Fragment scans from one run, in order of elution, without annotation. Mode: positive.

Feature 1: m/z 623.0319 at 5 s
393.969 270
476.993 192
540.010 757
623.029 999

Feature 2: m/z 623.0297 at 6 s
274.927 249
393.976 408
477.988 389
540.002 961
623.035 999

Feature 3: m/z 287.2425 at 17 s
100.078 999
101.082 68
112.113 118
171.151 101
172.151 44

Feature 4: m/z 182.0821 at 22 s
91.058 999
92.061 116
95.054 120
107.053 341
108.057 96
117.059 81
118.065 49
119.053 129
123.046 110
136.077 77

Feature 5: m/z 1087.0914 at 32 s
120.082 31
166.088 116
922.009 999
923.015 245
924.002 23

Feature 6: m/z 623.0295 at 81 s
142.938 109
167.064 159
199.075 187
201.092 163
244.091 113
278.850 136
284.896 140
314.960 140
351.949 200
356.029 170
372.953 235
384.830 108
389.197 136
393.980 132
395.987 108
415.972 616
424.779 135
476.001 157
477.967 117
540.008 661
558.041 124
623.032 999

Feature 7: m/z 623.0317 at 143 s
168.078 244
289.954 182
310.908 148
311.955 152
328.105 156
334.949 188
413.962 150
415.032 158
442.197 227
455.968 531
457.009 214
476.010 184
477.953 158
477.985 272
478.988 359
496.025 158
540.005 986
540.842 139
541.014 391
559.019 135
620.225 154
623.034 999

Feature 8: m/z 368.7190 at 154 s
84.085 180
110.077 104
120.086 106
129.104 999
130.088 137
133.101 99
141.101 129
147.045 83
147.114 79
154.056 90
175.071 149
209.128 78
214.134 94
226.082 78
226.152 349
244.135 98
244.165 155
249.109 105
269.160 81
296.995 81
358.223 114
366.121 77

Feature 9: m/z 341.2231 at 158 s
87.106 104
110.074 999
111.073 184
112.087 101
129.104 157
185.134 154
191.123 174
197.133 137
236.170 124
267.113 113
274.205 155
276.172 247
278.120 124
280.165 251
285.111 109
289.222 134
295.150 106
297.186 153
314.218 104
315.203 182
316.209 169
318.847 101

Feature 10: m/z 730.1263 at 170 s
127.090 116
138.056 130
147.074 122
155.083 338
195.111 101
229.156 105
244.129 999
245.140 121
246.131 149
253.144 98
331.159 176
387.156 100
404.148 100
599.687 129
612.316 105
621.521 119
647.591 100
650.531 120
652.071 102
669.095 106
725.641 95
726.737 159

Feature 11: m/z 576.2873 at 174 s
110.071 72
203.103 72
228.132 74
229.157 93
269.127 72
297.151 140
299.163 87
323.169 91
344.181 76
345.123 113
348.167 212
398.140 79
426.173 114
455.707 79
462.239 82
468.734 95
529.833 78
530.286 89
534.779 73
557.256 117
573.826 109
576.288 999

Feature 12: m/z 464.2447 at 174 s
86.104 146
102.063 157
120.081 124
129.109 276
136.079 138
173.092 144
184.073 208
201.125 104
202.081 206
215.138 999
216.145 233
229.115 159
230.122 116
244.134 136
263.136 164
279.139 104
297.153 151
327.169 104
341.209 116
357.204 186
405.203 107
454.240 192

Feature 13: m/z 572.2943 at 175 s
129.104 92
173.100 98
183.153 107
187.123 103
201.124 214
203.105 286
215.136 227
229.154 999
245.075 126
246.079 90
272.155 95
274.142 145
344.143 113
355.194 97
403.241 102
464.722 106
522.711 90
530.645 102
540.950 99
546.337 94
547.836 109
570.198 92

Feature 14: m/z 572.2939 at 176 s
129.104 155
185.085 88
187.110 89
188.107 85
203.105 138
229.116 92
229.154 999
230.154 164
231.095 160
245.078 214
274.134 113
313.187 103
326.146 87
329.190 100
355.160 89
443.223 91
456.208 84
457.239 115
507.759 93
527.793 90
536.246 84
568.974 85

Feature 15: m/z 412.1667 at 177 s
84.049 116
84.085 127
104.056 146
110.074 102
129.104 259
130.067 76
130.090 114
132.083 366
136.078 115
147.113 202
159.092 593
160.094 105
170.061 999
171.066 75
190.066 126
201.125 329
231.064 109
240.135 96
258.145 223
261.092 114
276.156 142
285.086 123

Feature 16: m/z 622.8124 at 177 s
203.104 999
279.130 75
343.147 68
416.187 134
442.180 86
455.700 89
461.904 77
464.718 269
465.222 187
477.253 72
491.186 71
507.266 186
507.759 81
512.259 68
513.266 71
540.004 107
541.818 69
562.618 78
603.234 69
620.290 70
620.336 84
622.819 169

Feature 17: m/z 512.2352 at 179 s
84.050 165
110.074 999
116.072 844
120.083 214
129.106 276
130.106 146
136.080 174
155.083 151
166.088 211
167.125 165
187.071 148
215.138 229
228.139 144
239.118 158
251.151 321
267.104 252
275.124 331
278.123 145
344.173 156
439.158 275
483.262 158
493.291 162

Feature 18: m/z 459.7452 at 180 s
86.102 596
118.090 409
143.118 428
173.128 447
197.129 664
201.123 642
215.140 999
217.083 449
229.117 477
229.154 504
233.151 676
243.136 424
252.094 449
272.156 766
277.118 426
314.676 529
328.189 546
329.181 504
345.175 535
345.216 455
395.200 479
442.226 430

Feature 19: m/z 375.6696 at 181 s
84.047 179
84.083 191
86.101 343
98.027 139
110.074 344
120.084 398
129.104 999
136.083 126
158.119 266
167.043 139
185.056 375
185.093 237
201.128 195
215.134 129
230.115 134
233.099 153
240.134 239
245.070 139
260.196 268
340.203 142
370.213 149
371.228 139

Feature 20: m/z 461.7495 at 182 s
86.100 183
102.057 245
110.075 673
120.085 180
129.103 221
136.077 198
156.078 199
187.144 225
197.131 185
199.106 267
201.126 216
215.138 999
227.101 293
231.097 217
244.163 211
253.160 216
354.171 199
356.143 185
357.222 297
396.153 212
454.240 520
461.751 267

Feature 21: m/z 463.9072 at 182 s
86.100 193
102.057 184
110.074 296
120.083 251
129.103 109
157.061 133
202.082 151
215.139 999
227.102 118
228.134 149
235.119 113
244.094 110
253.164 154
267.105 182
314.668 105
352.198 144
354.176 151
354.670 115
378.143 160
396.149 145
424.147 138
454.244 281

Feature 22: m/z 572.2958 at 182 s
86.100 105
129.105 221
132.101 98
183.152 107
203.104 349
204.105 179
215.144 179
229.155 999
231.098 253
313.184 122
343.161 123
355.161 106
407.193 109
424.210 138
425.689 98
429.244 98
442.233 153
456.211 137
456.705 132
464.714 245
465.217 118
507.264 165

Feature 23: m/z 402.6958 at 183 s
84.049 162
110.074 410
118.085 128
120.083 999
121.091 117
129.104 392
143.118 557
157.137 131
166.089 331
171.115 210
173.095 191
187.106 188
187.123 142
201.122 146
214.120 139
229.116 164
239.113 175
252.107 130
267.109 253
272.131 131
273.135 119
350.144 124

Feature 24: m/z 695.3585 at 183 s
215.138 374
216.096 56
244.098 56
357.177 64
373.212 79
395.133 57
407.191 54
435.188 59
436.203 64
477.264 59
481.215 183
482.219 58
491.262 72
498.209 65
511.257 55
515.244 90
530.636 55
588.810 82
677.614 54
692.357 158
693.354 115
695.359 999

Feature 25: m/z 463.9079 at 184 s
104.059 175
110.074 382
115.088 274
120.085 202
132.103 303
166.084 189
187.107 283
194.092 181
201.122 428
215.138 999
216.099 290
216.141 218
219.133 212
226.083 190
243.129 244
263.139 212
341.273 177
352.199 277
354.174 291
356.142 395
454.238 339
461.750 338

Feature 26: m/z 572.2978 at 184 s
129.103 246
183.154 130
203.104 388
229.153 999
231.097 544
245.075 130
313.187 206
416.206 184
416.698 111
442.229 365
447.201 112
447.703 129
456.204 206
464.723 312
465.225 149
490.285 121
491.288 109
507.258 256
507.769 150
521.266 109
543.278 158
569.303 121

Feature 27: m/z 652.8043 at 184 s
129.105 187
134.084 53
227.129 61
229.155 46
231.137 56
244.129 42
263.140 40
276.148 41
467.725 41
477.504 40
482.712 59
521.265 43
523.379 45
528.761 38
531.265 61
531.760 42
533.260 38
544.219 53
588.274 40
649.291 48
651.265 113
652.803 999

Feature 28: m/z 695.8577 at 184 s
117.079 123
118.124 118
215.143 451
217.119 152
258.125 119
271.174 128
300.134 118
300.174 147
341.207 129
349.162 123
357.174 166
407.191 119
439.198 137
481.214 483
515.213 126
544.287 138
561.162 142
585.276 118
675.331 147
693.316 237
693.385 152
695.863 999

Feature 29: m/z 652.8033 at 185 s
86.098 36
102.101 35
129.107 84
226.117 50
229.121 50
229.155 40
276.156 62
355.158 58
357.170 47
371.192 41
432.159 37
464.729 39
472.205 42
505.188 54
530.775 44
624.324 36
644.333 41
646.290 39
649.249 36
649.326 60
651.267 95
652.803 999

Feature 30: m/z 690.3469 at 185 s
140.079 100
167.080 100
169.095 103
184.077 97
185.092 264
185.130 313
189.089 116
201.121 103
233.096 129
251.104 159
256.133 139
268.128 351
274.091 96
339.166 175
435.187 999
436.193 384
506.229 252
508.310 98
575.317 112
643.052 117
688.392 222
690.346 410

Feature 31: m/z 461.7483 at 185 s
86.102 278
110.074 883
129.106 232
136.077 243
156.079 291
173.126 249
182.082 284
199.073 283
201.125 875
215.137 999
229.119 297
231.093 226
235.117 280
243.135 271
314.667 260
354.168 266
357.215 403
424.148 234
454.240 451
459.308 760
460.236 251
461.753 841

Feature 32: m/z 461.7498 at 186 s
110.073 403
120.081 145
136.075 299
165.055 159
182.082 218
199.070 162
201.124 387
215.139 999
216.099 247
216.138 170
221.102 174
229.120 177
235.121 251
263.141 145
267.110 344
314.671 155
354.168 386
356.140 160
357.212 173
438.754 229
454.239 465
461.747 266

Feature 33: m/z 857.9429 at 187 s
214.131 53
215.110 86
217.123 60
229.148 57
443.149 53
476.271 68
517.296 70
605.784 68
661.818 53
670.298 53
678.117 61
691.389 58
696.806 53
714.760 75
764.993 57
787.347 55
817.853 68
837.410 58
855.407 60
856.288 67
856.415 60
857.939 999

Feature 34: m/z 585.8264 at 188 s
129.104 961
185.133 146
185.163 172
228.138 147
229.156 152
230.120 184
243.165 280
244.165 201
247.150 159
330.162 155
414.230 196
440.754 149
450.241 147
472.222 179
526.306 183
526.798 241
571.301 148
577.288 281
583.357 152
584.254 196
584.309 162
585.832 999

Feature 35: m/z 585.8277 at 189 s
86.099 229
129.103 639
136.078 278
155.081 115
219.132 140
247.148 270
254.116 104
292.163 167
344.183 120
440.250 134
451.273 109
462.768 107
463.271 114
476.760 185
491.260 107
526.297 176
526.795 111
540.310 120
583.268 114
584.247 95
584.308 119
585.830 999

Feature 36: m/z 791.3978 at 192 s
173.094 72
251.106 138
268.123 66
286.139 77
286.173 151
287.178 65
339.215 62
340.163 62
357.171 63
357.217 255
358.217 60
417.174 107
435.188 999
436.191 357
437.184 132
506.228 213
507.238 106
619.316 82
624.322 90
642.349 61
789.380 67
791.394 305

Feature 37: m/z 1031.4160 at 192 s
229.157 157
333.172 78
340.147 93
344.137 88
360.103 75
413.159 79
448.212 74
449.204 119
455.173 158
459.167 86
577.247 111
584.227 157
681.225 121
699.246 999
700.245 201
770.301 86
771.380 80
798.320 732
799.318 367
885.349 317
1013.394 148
1031.409 220

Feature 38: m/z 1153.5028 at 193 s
217.088 41
235.126 38
285.133 37
343.168 33
489.292 53
526.259 42
527.221 32
610.301 50
613.265 40
644.278 36
648.201 38
662.463 33
686.321 52
739.288 50
760.301 34
847.332 34
920.982 38
988.427 64
989.416 77
1042.671 34
1142.499 33
1153.501 999

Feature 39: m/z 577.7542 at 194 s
120.082 174
136.077 362
166.087 999
185.165 761
186.168 193
187.142 199
201.125 382
213.159 204
214.163 183
215.138 251
217.088 533
229.115 185
229.153 430
234.115 316
240.101 211
245.075 205
259.108 208
276.136 311
277.122 458
398.726 175
412.709 228
445.277 169

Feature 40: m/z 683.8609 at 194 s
101.140 43
219.079 46
229.153 107
231.093 44
233.151 45
277.121 45
287.195 54
353.210 46
472.233 45
483.213 63
492.841 43
507.246 56
571.281 49
665.362 72
674.378 196
675.377 108
676.345 57
680.852 55
681.301 67
682.009 46
682.313 94
683.866 999

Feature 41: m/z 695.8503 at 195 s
155.083 200
215.139 389
229.156 225
244.093 959
245.100 184
271.176 231
357.176 999
358.191 219
413.166 232
497.235 324
514.257 426
544.292 209
574.308 205
596.303 311
613.329 308
650.305 203
667.337 175
674.345 276
674.851 327
684.376 311
685.372 251
695.846 695

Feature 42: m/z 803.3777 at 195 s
242.113 237
245.085 114
355.198 109
371.115 170
415.254 602
424.216 377
442.231 167
472.272 286
555.194 233
556.212 132
559.317 192
573.211 300
574.217 131
640.299 156
650.278 250
658.302 115
668.289 999
669.289 267
686.300 465
687.296 134
785.359 141
803.378 563

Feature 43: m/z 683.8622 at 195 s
110.074 66
129.102 49
187.106 52
201.125 77
229.155 92
233.158 46
243.129 55
263.154 49
369.169 52
415.243 51
442.222 52
454.222 54
517.227 52
543.267 50
567.794 75
610.305 50
618.308 64
618.815 63
674.377 91
681.307 48
682.310 82
683.862 999

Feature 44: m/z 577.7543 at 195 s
86.100 246
101.072 395
129.106 328
136.076 350
166.089 872
185.167 999
213.159 478
217.083 378
229.119 468
229.155 268
230.161 396
234.108 429
276.131 320
277.118 793
294.147 399
317.113 219
406.160 227
421.674 340
490.265 257
494.713 225
497.773 299
575.317 219

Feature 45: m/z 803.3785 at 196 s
280.163 173
311.136 159
329.148 169
355.197 214
371.118 203
415.254 999
416.259 241
424.212 295
442.225 202
472.277 255
486.183 170
537.189 151
555.207 429
559.304 319
573.215 347
650.277 268
658.303 172
668.286 925
669.291 233
686.296 553
687.312 179
803.377 625

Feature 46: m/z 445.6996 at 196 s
86.101 258
110.074 374
120.083 736
136.079 851
159.093 999
165.053 357
170.061 575
182.083 612
184.071 240
201.123 549
202.085 317
229.157 637
239.113 302
258.100 217
259.116 260
269.160 246
275.124 477
297.155 271
324.142 822
332.653 243
404.165 357
445.706 260

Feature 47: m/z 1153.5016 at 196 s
228.165 20
229.132 22
235.016 20
294.148 31
435.212 24
595.271 38
644.271 23
644.307 22
645.293 22
765.353 24
842.375 21
860.364 30
861.390 34
925.541 19
941.330 41
962.423 21
988.433 30
989.435 28
1061.421 26
1135.483 26
1149.499 20
1153.502 999

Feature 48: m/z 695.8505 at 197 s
215.139 245
216.096 195
244.094 592
271.176 144
323.206 177
351.201 133
352.200 214
357.175 513
497.234 131
514.257 172
574.307 136
596.296 163
613.324 331
667.332 164
674.340 233
674.852 139
684.364 215
685.369 118
687.332 139
687.838 169
693.340 114
695.850 999

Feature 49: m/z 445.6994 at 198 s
86.100 363
110.073 243
120.084 999
129.105 281
132.082 247
136.078 797
159.094 463
165.056 501
170.063 321
173.096 237
173.131 419
182.081 309
184.072 273
201.121 264
202.085 550
229.155 208
245.188 310
269.163 605
275.125 606
297.153 246
324.146 559
329.149 207

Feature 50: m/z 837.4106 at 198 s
172.077 139
215.145 149
229.151 183
316.184 166
323.175 234
324.178 154
386.199 185
387.159 177
404.223 130
424.149 145
424.178 138
441.177 414
470.211 152
498.217 140
515.254 333
656.304 253
747.725 141
792.401 135
794.407 258
820.380 357
821.396 218
837.408 999

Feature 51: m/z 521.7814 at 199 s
110.074 192
120.068 254
136.077 999
166.085 196
171.114 239
201.125 337
203.103 305
215.136 195
219.133 485
235.115 174
261.122 186
277.118 269
279.136 336
317.192 288
317.690 191
331.187 350
398.719 351
412.728 171
440.247 200
462.251 289
479.220 176
521.775 433

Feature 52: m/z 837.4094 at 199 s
255.107 81
380.158 88
415.190 139
424.139 112
441.178 206
458.200 78
464.275 100
474.215 113
480.218 80
515.240 211
516.244 115
566.268 84
606.249 161
623.277 174
629.324 152
638.280 142
654.314 82
672.316 93
794.404 221
820.374 383
821.386 102
837.404 999

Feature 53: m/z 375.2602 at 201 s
83.052 311
116.110 422
120.081 246
132.107 169
136.076 179
158.119 999
185.108 181
186.127 191
197.128 480
198.134 219
201.082 168
215.140 673
217.062 192
229.152 172
235.119 173
243.138 443
245.057 269
245.192 191
248.140 154
254.194 231
263.133 383
267.112 162

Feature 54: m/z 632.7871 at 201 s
136.076 240
155.082 153
182.083 144
185.137 140
187.107 288
201.128 195
229.156 335
243.134 159
263.140 132
279.133 999
280.136 151
302.104 160
343.200 241
350.171 133
371.195 152
390.174 146
401.171 133
431.227 150
500.237 157
556.270 187
623.789 133
630.368 225

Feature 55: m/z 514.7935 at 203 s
110.074 115
120.084 119
129.103 107
142.120 85
187.141 78
201.125 259
212.103 88
215.142 192
230.122 79
245.138 122
268.171 138
273.120 135
286.172 263
300.156 117
342.206 136
408.661 87
449.748 113
458.250 290
458.759 135
506.771 86
512.345 135
514.792 999

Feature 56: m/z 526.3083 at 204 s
129.108 139
141.103 73
157.133 78
169.097 116
185.133 97
187.108 999
187.145 140
188.116 90
197.132 82
201.124 139
213.164 129
215.141 115
229.115 84
229.155 145
231.108 88
243.134 95
245.080 80
261.142 80
263.139 79
318.189 80
344.196 78
522.217 86

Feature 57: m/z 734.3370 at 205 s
120.086 41
129.104 123
215.138 49
229.116 46
240.145 48
242.140 90
243.143 60
260.159 49
294.181 57
367.148 43
415.261 106
470.245 46
503.225 42
560.259 40
597.334 62
627.267 51
724.265 53
730.394 58
731.355 43
732.364 113
732.533 42
734.335 999

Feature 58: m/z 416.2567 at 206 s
86.100 233
110.074 276
129.105 519
155.083 287
156.079 893
157.111 124
183.152 147
188.071 135
200.140 354
201.125 300
225.171 294
231.123 126
242.197 215
269.207 127
270.193 405
284.123 277
300.155 161
355.208 192
355.280 693
356.284 159
383.274 999
384.276 331

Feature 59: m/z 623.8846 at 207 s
110.072 52
156.076 138
201.124 93
216.112 59
217.079 60
229.159 91
245.124 70
342.200 49
373.208 51
437.193 50
459.203 72
504.253 52
518.228 58
542.287 49
619.808 64
621.269 47
621.830 65
622.026 999
622.093 54
622.312 96
622.371 52
623.882 296

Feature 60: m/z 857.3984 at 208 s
386.164 89
405.177 82
427.179 72
436.721 63
459.211 82
490.257 67
499.206 69
517.200 155
533.281 70
535.236 82
564.296 64
593.291 69
605.238 66
621.719 78
681.265 82
725.369 79
727.367 66
854.411 79
855.376 75
855.436 106
855.873 91
857.397 999

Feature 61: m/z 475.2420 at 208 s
84.084 120
86.100 300
120.082 232
129.103 353
132.105 163
159.089 212
167.095 129
173.133 206
183.113 243
185.056 249
187.111 139
187.145 175
201.123 999
202.128 218
215.140 165
223.156 129
229.122 140
231.068 121
255.120 136
272.156 146
284.155 123
337.176 145

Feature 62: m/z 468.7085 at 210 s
129.104 495
130.066 338
132.082 254
136.077 287
159.092 999
160.098 132
170.062 547
183.149 113
202.087 129
215.137 115
229.155 127
231.060 122
240.135 401
260.196 300
285.088 319
371.225 121
389.727 136
390.226 117
400.117 157
460.196 657
460.698 246
468.710 146

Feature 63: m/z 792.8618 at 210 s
229.153 130
301.141 107
499.200 122
515.224 113
535.216 274
535.306 104
543.312 103
580.277 134
623.285 101
641.816 93
645.807 138
681.343 95
698.270 131
699.278 156
738.348 98
761.008 112
773.369 101
790.382 155
790.431 168
790.879 99
791.357 213
792.856 999

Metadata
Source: Homo sapiens
Instrument: maXis
Sample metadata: method: Bruker maXis Impact II, C18 reversed-phase LC-MS/MS; extract: ethyl acetate and methanol; material: sputum; clinical group: cystic fibrosis
Data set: Longitudinal CF Sputum Samples
